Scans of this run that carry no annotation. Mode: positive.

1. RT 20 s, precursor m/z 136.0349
strong at m/z 122.0192.
medium at m/z 99.0033, 113.0190, 136.0349.
weak at m/z 91.0541, 97.0076.

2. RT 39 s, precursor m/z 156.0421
strong at m/z 72.9373, 113.9637, 131.9742, 156.0420.
medium at m/z 74.0967, 90.9477.
weak at m/z 102.9482, 108.9584, 114.9657, 115.9641, 130.0629, 132.9585, 132.9770, 133.9748, 137.9646, 140.9514, 142.9675, 150.9688.

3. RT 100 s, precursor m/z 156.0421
strong at m/z 113.9638, 131.9743, 156.0421.
medium at m/z 72.9374, 74.0967, 90.9478.
weak at m/z 73.9378, 108.9582, 114.9650, 115.9641, 130.0629, 132.9590, 132.9770, 133.9740.

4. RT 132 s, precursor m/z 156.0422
strong at m/z 72.9374, 113.9638, 131.9743, 156.0422.
medium at m/z 74.0967, 90.9477.
weak at m/z 56.9654, 73.9379, 91.9482, 108.9583, 114.9656, 115.9642, 130.0628, 132.9762, 133.9740.

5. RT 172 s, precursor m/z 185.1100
strong at m/z 84.9598.
medium at m/z 102.9702, 162.0071.
weak at m/z 120.9810, 134.0117, 143.9965, 150.9172, 161.9092, 180.0176.

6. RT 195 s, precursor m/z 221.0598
strong at m/z 175.0277, 193.0383.
weak at m/z 56.9652, 90.9765, 156.9691, 157.0171, 176.0314.

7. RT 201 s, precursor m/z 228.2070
strong at m/z 50.2692, 51.2357, 59.9247, 61.7101, 65.4145, 68.1420, 72.5826, 72.8455, 79.3632, 84.6845, 84.8218, 105.8255.

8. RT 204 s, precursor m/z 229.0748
strong at m/z 229.0743.
weak at m/z 59.9952, 69.9629, 114.0193, 187.0037.

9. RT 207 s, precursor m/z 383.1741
strong at m/z 229.0748, 247.0855.
medium at m/z 383.1728.
weak at m/z 88.9245, 99.9384, 149.9513, 151.9230, 179.1258, 211.0636.

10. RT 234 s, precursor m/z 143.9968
strong at m/z 122.0192.
medium at m/z 79.0180, 84.9598, 88.0232, 102.9702.
weak at m/z 56.9653, 97.0076, 97.0286, 120.0236, 120.9808, 121.9662, 134.0123.

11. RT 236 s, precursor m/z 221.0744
strong at m/z 221.0746.
medium at m/z 90.9767, 156.9697.
weak at m/z 84.9596, 87.0126, 109.8438, 177.0485.

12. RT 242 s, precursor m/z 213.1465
strong at m/z 213.1450.
medium at m/z 88.0758, 141.0005, 149.9406.
weak at m/z 54.9807, 62.9991, 140.9724, 158.0271.

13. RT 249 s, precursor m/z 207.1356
strong at m/z 84.9598.
medium at m/z 102.9700, 143.9966.
weak at m/z 116.0531, 120.9808, 125.9860, 133.9746, 149.0596, 162.0074, 165.1131, 207.1361.

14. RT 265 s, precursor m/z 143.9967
strong at m/z 122.0192.
medium at m/z 79.0180, 84.9597, 88.0231.
weak at m/z 56.9652, 60.9580, 70.0127, 97.0075, 97.0282, 102.9702, 120.0236, 120.9807, 121.9661, 134.0120.

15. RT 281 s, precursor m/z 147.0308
strong at m/z 124.0149.
medium at m/z 123.9642, 142.0254.
weak at m/z 64.9276, 88.9526, 97.0076, 122.0193, 123.0229, 128.9496, 147.0304.

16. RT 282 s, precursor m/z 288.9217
strong at m/z 90.9767.
medium at m/z 220.9347, 242.9072.
weak at m/z 84.9595, 106.1360, 180.8177, 196.8994, 211.2486.

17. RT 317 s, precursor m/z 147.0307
strong at m/z 124.0149.
medium at m/z 123.9643, 142.0255.
weak at m/z 64.9276, 97.0077, 105.9538, 122.0191, 123.0224.

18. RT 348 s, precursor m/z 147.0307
strong at m/z 123.9643, 124.0149.
medium at m/z 142.0257.
weak at m/z 64.9276, 97.0077, 105.9535, 119.0854, 122.0192, 147.0313.

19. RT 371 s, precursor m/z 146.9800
strong at m/z 123.9643, 124.0149.
medium at m/z 142.0258.
weak at m/z 56.9652, 64.9276, 83.0129, 97.0076, 104.9080, 105.9539, 111.9948, 119.0855, 122.0194, 123.0219.

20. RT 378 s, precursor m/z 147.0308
strong at m/z 123.9643, 124.0149.
medium at m/z 142.0257.
weak at m/z 56.9652, 64.9277, 97.0076, 102.9895, 105.9535, 119.0857, 122.0193, 147.0312.

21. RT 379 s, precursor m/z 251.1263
strong at m/z 133.0648.
medium at m/z 251.1252.
weak at m/z 58.0724, 80.9478, 84.9598, 101.8579, 150.0354.

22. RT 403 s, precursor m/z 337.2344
strong at m/z 221.1147.
medium at m/z 319.1937.
weak at m/z 137.1100, 191.8596, 209.1126.

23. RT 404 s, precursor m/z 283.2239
strong at m/z 283.2239.
medium at m/z 227.0831.
weak at m/z 89.0105, 170.1906.

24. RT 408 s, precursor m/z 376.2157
strong at m/z 353.2009.
medium at m/z 335.1891, 354.2055, 371.2110.
weak at m/z 66.8930, 167.1569, 171.1251, 188.1045, 211.0639, 229.0753, 252.8747, 293.3518.

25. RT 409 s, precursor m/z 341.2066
strong at m/z 341.2068.
weak at m/z 64.9778, 159.1789, 164.0154.

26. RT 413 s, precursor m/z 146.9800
strong at m/z 123.9643, 124.0148.
medium at m/z 64.9276.
weak at m/z 56.9653, 92.0179, 97.0072, 102.9892, 105.0703, 105.9539, 142.0259, 146.9796.

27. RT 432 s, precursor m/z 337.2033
strong at m/z 231.0903, 337.2042.
medium at m/z 213.0795.
weak at m/z 56.9652, 80.9482, 127.8674, 162.0294, 229.0758, 247.0844, 272.9635, 319.1956, 325.2061.

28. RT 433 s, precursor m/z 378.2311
strong at m/z 337.2043, 355.2154.
medium at m/z 213.0797, 231.0907, 373.2257.
weak at m/z 229.0749, 247.0854, 319.1934, 338.2092, 356.2173, 378.2323.

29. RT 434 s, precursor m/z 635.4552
strong at m/z 337.2045, 355.2156.
medium at m/z 213.0798, 231.0905.
weak at m/z 229.0744, 247.0843, 319.1948, 338.2091, 356.2186, 373.2268, 635.4566.

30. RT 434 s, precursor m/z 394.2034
strong at m/z 371.1879.
medium at m/z 229.0517, 245.0472, 335.1663, 353.1777.
weak at m/z 70.9581, 72.9373, 90.9478, 102.9228, 108.9587, 176.8507, 323.1667, 333.1500, 351.1612, 369.1729, 372.1914.

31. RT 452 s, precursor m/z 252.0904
strong at m/z 229.0745, 247.0845.
weak at m/z 78.9717, 80.9481, 95.0855, 123.1671, 217.0733.

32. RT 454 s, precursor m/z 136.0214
strong at m/z 136.0215.
weak at m/z 67.0543, 70.9421, 88.9525, 91.0540, 94.8998, 109.0760, 116.0750, 118.9674.

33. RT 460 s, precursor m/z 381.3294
strong at m/z 381.3291.
medium at m/z 145.0429.
weak at m/z 51.9551, 80.9479, 129.0479, 140.8676, 143.0030, 240.9127, 251.1271, 268.2398, 363.3199.

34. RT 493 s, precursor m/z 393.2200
strong at m/z 329.1772, 347.1878.
medium at m/z 309.1507, 327.1609.
weak at m/z 60.0543, 264.0181, 311.1689, 330.1821.

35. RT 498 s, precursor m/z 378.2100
strong at m/z 337.1822, 355.1933.
medium at m/z 335.1667.
weak at m/z 55.9349, 72.9375, 90.9475, 108.9576, 161.9557, 172.8879, 226.7692, 237.0566, 255.0659, 257.0834, 331.1345, 333.1508, 336.1705, 338.1859, 353.1790, 356.1976.

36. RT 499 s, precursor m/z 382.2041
strong at m/z 176.9857, 191.0007, 205.0165.
medium at m/z 132.9955, 172.9904, 187.0056, 189.0057, 201.0215, 339.1633, 340.1857, 341.1786.
weak at m/z 147.0113, 155.0159, 173.0274, 174.9904, 183.0481, 197.0629, 203.0212, 211.0787, 215.0378, 219.0318, 359.1893.

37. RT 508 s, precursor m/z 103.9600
strong at m/z 62.9294.
medium at m/z 58.0656.

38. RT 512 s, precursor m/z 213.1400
strong at m/z 149.9405.
medium at m/z 131.9297, 213.1417.
weak at m/z 83.0856, 88.0756, 90.9031, 97.1012, 129.0476, 145.0428, 148.9437, 167.9511, 170.1907, 172.9568, 195.1315.

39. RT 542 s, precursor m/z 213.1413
strong at m/z 149.9404.
medium at m/z 131.9298, 213.1420.
weak at m/z 83.0855, 88.0758, 90.9035, 97.1011, 108.9142, 129.0482, 145.0432, 167.9512, 170.1902, 172.9566, 195.1311.

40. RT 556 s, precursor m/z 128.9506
strong at m/z 86.0065.
medium at m/z 88.0761, 111.9684.
weak at m/z 55.0546, 55.9349, 59.9306, 86.0605, 95.0116.

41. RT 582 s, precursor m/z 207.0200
strong at m/z 115.9641.
medium at m/z 133.9746.
weak at m/z 116.9721, 156.9908, 165.9913, 184.0017.

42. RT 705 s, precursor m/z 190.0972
strong at m/z 190.0957.
medium at m/z 107.0603, 148.0866, 172.0866.
weak at m/z 72.1034, 125.0711, 149.0708, 149.0813, 150.0667, 173.0815.

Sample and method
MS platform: Q Exactive
Sample: material: oleic acid; method: C18 reverse phase, positive ESI, Q Exactive; run type: standard
Title: ONR Primary Bile acids
